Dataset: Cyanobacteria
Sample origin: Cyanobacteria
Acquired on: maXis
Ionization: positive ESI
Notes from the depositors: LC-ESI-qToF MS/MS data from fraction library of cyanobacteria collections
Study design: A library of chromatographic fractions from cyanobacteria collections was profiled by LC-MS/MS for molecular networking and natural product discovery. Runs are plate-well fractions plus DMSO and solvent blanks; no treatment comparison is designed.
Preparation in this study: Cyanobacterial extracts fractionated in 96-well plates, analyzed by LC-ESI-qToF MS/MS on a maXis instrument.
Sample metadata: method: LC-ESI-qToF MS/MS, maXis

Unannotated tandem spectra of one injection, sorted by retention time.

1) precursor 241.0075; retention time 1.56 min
(162.9724 100%)  (180.9805 14%)  (145.0976 10%)  (161.9507 8%)  (187.0255 8%)  (205.1063 8%)  (222.2286 8%)  (163.9761 7%)  (190.9680 7%)  (168.0949 7%)  (164.9672 7%)  (164.9362 7%)  (163.9333 6%)  (164.0505 6%)  (95.0850 6%)

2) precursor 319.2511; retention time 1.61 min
(162.9723 100%)  (240.9868 68%)  (180.9839 20%)  (163.9682 13%)  (317.2045 11%)  (241.9909 9%)  (224.9038 8%)  (164.9671 8%)  (258.9962 8%)  (252.0582 7%)  (293.7315 7%)  (317.1556 7%)  (162.8344 7%)  (211.9691 6%)  (280.9133 6%)  (159.9722 6%)  (102.9352 6%)  (189.1271 6%)

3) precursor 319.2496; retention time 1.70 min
(162.9723 100%)  (240.9874 36%)  (180.9822 27%)  (164.9663 15%)  (163.9743 10%)  (244.9352 10%)  (164.9032 10%)  (283.1697 9%)  (239.1350 8%)  (241.9896 8%)  (185.8709 8%)  (158.1277 8%)  (183.9602 7%)  (195.1743 7%)  (238.9550 7%)  (299.2525 7%)  (317.1634 7%)  (165.9655 7%)

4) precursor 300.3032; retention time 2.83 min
(240.9848 100%)  (162.9744 92%)  (219.0958 64%)  (220.1009 59%)  (183.0522 53%)  (135.0470 52%)  (155.0042 50%)  (204.9573 49%)  (154.0542 47%)  (223.0028 47%)  (235.1718 47%)  (281.0723 45%)  (285.0904 45%)  (140.1471 44%)  (277.0496 44%)  (298.1124 44%)  (258.0739 43%)  (75.0066 42%)

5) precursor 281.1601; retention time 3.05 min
(279.1535 100%)  (263.1276 39%)  (207.1428 33%)  (109.1001 32%)  (171.0488 25%)  (163.0370 20%)  (239.0893 20%)  (223.0931 19%)  (264.1593 19%)  (265.1361 19%)  (268.0770 19%)  (163.0065 18%)  (182.0506 18%)  (197.0853 18%)  (235.1400 18%)  (279.2185 18%)  (183.1181 18%)  (109.0614 17%)

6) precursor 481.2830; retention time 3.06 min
(251.1252 100%)  (252.1278 19%)  (349.1632 15%)  (254.1470 13%)  (220.0969 13%)  (374.1963 10%)  (412.2802 9%)  (466.3170 9%)  (413.2877 8%)  (287.1845 8%)  (268.1095 8%)  (147.0803 7%)  (237.0901 7%)  (441.7551 7%)  (110.0709 7%)  (156.0890 7%)  (178.0954 7%)  (145.0640 7%)

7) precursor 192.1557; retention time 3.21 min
(119.0486 100%)  (135.0921 32%)  (133.0582 23%)  (174.1332 22%)  (123.0100 22%)  (133.0950 21%)  (94.8614 20%)  (182.0582 20%)  (136.0787 20%)  (144.0307 20%)  (115.9645 19%)  (141.9911 19%)  (145.1003 19%)  (164.1260 18%)  (153.0059 18%)  (177.1269 18%)  (118.0678 17%)  (107.0104 17%)

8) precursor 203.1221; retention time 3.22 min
(162.9724 100%)  (116.0438 74%)  (123.0585 72%)  (169.0578 72%)  (125.0290 67%)  (147.0806 63%)  (132.9549 62%)  (187.1088 60%)  (138.9577 56%)  (155.0882 54%)  (162.0496 54%)  (173.0557 54%)  (175.1462 54%)  (128.0512 52%)  (159.0840 52%)  (159.9537 51%)  (147.0582 50%)  (91.0547 49%)

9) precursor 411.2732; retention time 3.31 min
(409.2517 100%)  (365.1935 55%)  (319.1870 35%)  (363.1777 27%)  (211.0609 27%)  (249.1479 24%)  (231.1273 22%)  (366.1992 22%)  (353.1937 22%)  (251.1776 21%)  (364.1869 19%)  (348.1031 18%)  (408.2473 18%)  (316.1484 18%)  (280.1648 17%)  (348.2071 17%)  (358.2196 17%)  (363.1406 16%)

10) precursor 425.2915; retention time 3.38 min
(379.2081 100%)  (323.1808 97%)  (294.1794 29%)  (293.1699 26%)  (279.1542 25%)  (324.1817 21%)  (380.2108 21%)  (407.2398 19%)  (423.2679 18%)  (377.2274 16%)  (307.1862 16%)  (277.1033 16%)  (326.1642 16%)  (389.2196 15%)  (263.1571 14%)  (367.2101 14%)  (408.2364 14%)  (249.1456 11%)

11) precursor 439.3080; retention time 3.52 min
(393.2243 100%)  (279.1535 72%)  (219.0965 45%)  (261.1130 41%)  (364.2109 38%)  (137.0523 37%)  (421.2640 37%)  (293.1683 36%)  (196.1710 36%)  (403.2512 34%)  (307.1884 33%)  (179.1429 30%)  (122.0758 29%)  (393.8613 28%)  (394.2234 28%)  (228.1985 27%)  (361.1955 27%)  (183.0638 27%)

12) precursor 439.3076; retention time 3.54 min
(393.2253 100%)  (279.1559 72%)  (323.1779 41%)  (394.2270 39%)  (377.2256 29%)  (381.2234 27%)  (307.1909 24%)  (308.1926 22%)  (407.2401 21%)  (280.1601 20%)  (421.2563 20%)  (240.1376 19%)  (437.2465 19%)  (325.1929 19%)  (179.1004 18%)  (337.1951 18%)  (340.2026 17%)  (123.0034 17%)

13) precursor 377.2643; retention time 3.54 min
(375.2167 100%)  (129.0938 75%)  (279.0036 63%)  (132.0912 62%)  (254.0480 58%)  (161.1035 55%)  (233.0999 55%)  (375.1752 55%)  (345.2035 54%)  (315.1056 53%)  (235.0638 52%)  (375.2818 52%)  (169.0423 51%)  (351.6995 50%)  (221.0777 49%)  (200.0829 48%)  (247.0986 48%)  (323.2118 48%)

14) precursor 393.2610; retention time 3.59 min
(347.1830 100%)  (262.1506 43%)  (391.2065 19%)  (313.1775 18%)  (348.1851 16%)  (375.2120 12%)  (261.1449 12%)  (306.1817 11%)  (307.1828 9%)  (194.1230 8%)  (350.2047 8%)  (194.0851 8%)  (179.1022 8%)  (333.1458 7%)  (263.1570 7%)  (359.2114 7%)  (196.1251 6%)  (199.0737 6%)

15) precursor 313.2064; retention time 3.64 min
(311.2178 100%)  (237.1619 16%)  (133.1043 13%)  (233.1191 12%)  (295.2328 12%)  (311.1671 10%)  (143.0818 10%)  (293.2117 10%)  (294.2125 9%)  (273.1467 9%)  (234.9665 9%)  (235.0397 9%)  (229.1321 8%)  (241.0702 8%)  (147.0811 8%)  (277.1769 8%)  (145.1101 8%)  (232.9422 7%)

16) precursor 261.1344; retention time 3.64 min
(143.0827 100%)  (162.9749 89%)  (183.0883 78%)  (152.0745 65%)  (143.0295 62%)  (132.9689 61%)  (132.0548 59%)  (160.0244 59%)  (259.1139 59%)  (147.0850 57%)  (183.0479 56%)  (225.1028 56%)  (183.1395 55%)  (93.0732 54%)  (158.0117 54%)  (193.0769 54%)  (171.0798 52%)  (188.9894 52%)

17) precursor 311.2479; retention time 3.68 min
(293.2072 100%)  (309.1622 95%)  (199.1371 85%)  (191.1044 65%)  (309.1989 58%)  (235.1292 56%)  (251.1695 50%)  (275.2039 47%)  (170.0684 46%)  (133.1053 39%)  (206.0851 38%)  (91.0584 37%)  (159.0889 37%)  (230.9587 37%)  (185.1322 36%)  (193.0848 36%)  (197.0261 36%)  (234.1248 36%)

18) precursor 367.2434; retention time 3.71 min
(367.2420 100%)  (207.0991 55%)  (333.2044 34%)  (365.2252 32%)  (334.2043 25%)  (365.1370 25%)  (251.1321 20%)  (221.1134 16%)  (208.0981 15%)  (189.0892 12%)  (235.1277 9%)  (184.8046 9%)  (244.1012 9%)  (48.8978 8%)  (275.0781 8%)  (254.2224 8%)  (365.0538 8%)  (143.1197 8%)

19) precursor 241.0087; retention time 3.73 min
(162.9715 100%)  (163.0755 23%)  (180.9803 18%)  (181.1176 18%)  (239.1642 16%)  (123.0806 14%)  (136.9988 11%)  (164.0623 9%)  (165.9951 9%)  (111.0794 9%)  (166.0669 9%)  (117.0687 9%)  (170.9703 9%)  (174.0731 9%)  (133.0881 9%)  (165.9720 9%)  (106.0737 9%)  (179.1084 9%)

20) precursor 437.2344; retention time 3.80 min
(237.0748 100%)  (165.0567 90%)  (361.1667 79%)  (435.2487 75%)  (319.1419 67%)  (388.2100 65%)  (409.2141 63%)  (123.0783 60%)  (393.2160 59%)  (349.1249 57%)  (246.1514 55%)  (355.1862 55%)  (291.1220 54%)  (384.0569 54%)  (213.0382 53%)  (175.0748 52%)  (223.1121 51%)  (350.1148 50%)

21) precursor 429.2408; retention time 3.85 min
(385.0893 100%)  (307.1861 78%)  (249.1413 77%)  (193.0534 55%)  (393.2225 51%)  (394.2313 46%)  (335.1875 45%)  (426.2518 42%)  (387.1182 41%)  (383.1624 37%)  (395.2246 34%)  (149.0232 32%)  (351.2118 32%)  (151.0384 31%)  (427.1707 31%)  (385.1771 31%)  (137.0271 30%)  (201.0925 30%)

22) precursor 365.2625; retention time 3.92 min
(363.2149 100%)  (363.1702 68%)  (221.1075 59%)  (217.0778 45%)  (285.3321 43%)  (180.1114 42%)  (207.1368 42%)  (210.0802 42%)  (260.1720 42%)  (263.1013 42%)  (322.1539 42%)  (213.1185 41%)  (303.1588 41%)  (197.0468 39%)  (251.1226 39%)  (219.1403 38%)  (289.0826 38%)  (339.1576 38%)

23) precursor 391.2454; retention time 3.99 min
(191.0657 100%)  (303.1193 90%)  (357.2032 38%)  (151.0354 34%)  (391.2471 30%)  (247.1265 29%)  (287.1623 29%)  (251.1509 26%)  (389.2289 25%)  (347.1836 24%)  (245.1125 22%)  (304.1249 22%)  (250.1538 18%)  (235.1291 18%)  (389.1901 17%)  (231.1008 17%)  (195.1007 16%)  (152.0376 16%)

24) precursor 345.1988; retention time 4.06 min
(163.0744 100%)  (343.2212 99%)  (169.0916 81%)  (234.0947 80%)  (241.0608 80%)  (239.1489 77%)  (244.9917 77%)  (294.9352 77%)  (265.1755 76%)  (266.2354 76%)  (281.2054 76%)  (214.0972 74%)  (221.1193 74%)  (149.9882 73%)  (245.1474 73%)  (113.0979 71%)  (258.1311 70%)  (248.1197 69%)

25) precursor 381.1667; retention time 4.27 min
(221.1118 100%)  (333.1644 45%)  (275.1588 31%)  (149.0557 28%)  (379.2087 26%)  (221.1458 20%)  (205.0794 20%)  (153.0970 19%)  (206.0851 19%)  (303.0562 18%)  (135.0398 18%)  (291.2010 18%)  (379.2436 18%)  (190.1153 17%)  (270.1000 16%)  (319.2524 16%)  (232.2650 16%)  (133.0995 16%)

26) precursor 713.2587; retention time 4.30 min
(399.0734 100%)  (400.0740 31%)  (337.1028 28%)  (371.0774 17%)  (637.3416 11%)  (711.3561 10%)  (470.2198 9%)  (303.2712 9%)  (401.2623 9%)  (209.0746 9%)  (251.0310 9%)  (339.1024 8%)  (179.0035 8%)  (420.0752 8%)  (334.0821 8%)  (417.0898 8%)  (327.9376 7%)  (131.0845 7%)

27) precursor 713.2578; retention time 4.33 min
(399.0731 100%)  (337.1056 27%)  (400.0756 27%)  (417.0810 21%)  (371.0804 15%)  (249.0395 14%)  (160.9877 12%)  (401.0825 10%)  (401.2027 9%)  (149.0626 8%)  (372.0859 8%)  (402.0823 8%)  (399.1870 8%)  (267.0562 7%)  (441.0980 6%)  (432.2441 6%)  (531.1877 6%)  (597.1880 5%)

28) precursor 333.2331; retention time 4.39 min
(149.0593 100%)  (331.1898 69%)  (150.0601 66%)  (317.2045 51%)  (211.8957 35%)  (243.1729 35%)  (291.1029 34%)  (253.0990 33%)  (262.1017 32%)  (201.0950 32%)  (251.7791 31%)  (249.1837 30%)  (189.1263 29%)  (215.0535 29%)  (269.1857 29%)  (151.1091 29%)  (158.9261 29%)  (205.0541 29%)

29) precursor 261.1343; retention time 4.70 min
(179.9583 100%)  (184.0317 54%)  (184.1019 40%)  (186.0350 40%)  (220.0844 39%)  (158.1140 37%)  (259.1169 36%)  (100.0177 34%)  (203.1431 34%)  (162.9705 33%)  (164.9684 33%)  (180.9454 33%)  (161.0529 32%)  (121.0620 32%)  (234.0395 32%)  (105.9896 31%)  (189.1259 31%)  (145.0954 30%)

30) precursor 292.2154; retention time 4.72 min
(249.1852 100%)  (250.1887 53%)  (160.1315 43%)  (233.1525 35%)  (219.1454 25%)  (122.1397 22%)  (137.0920 22%)  (257.1089 20%)  (177.1191 20%)  (226.0621 20%)  (98.0078 19%)  (217.1627 19%)  (234.1494 19%)  (131.9998 19%)  (133.0675 19%)  (136.1221 19%)  (247.1645 19%)  (67.9733 19%)
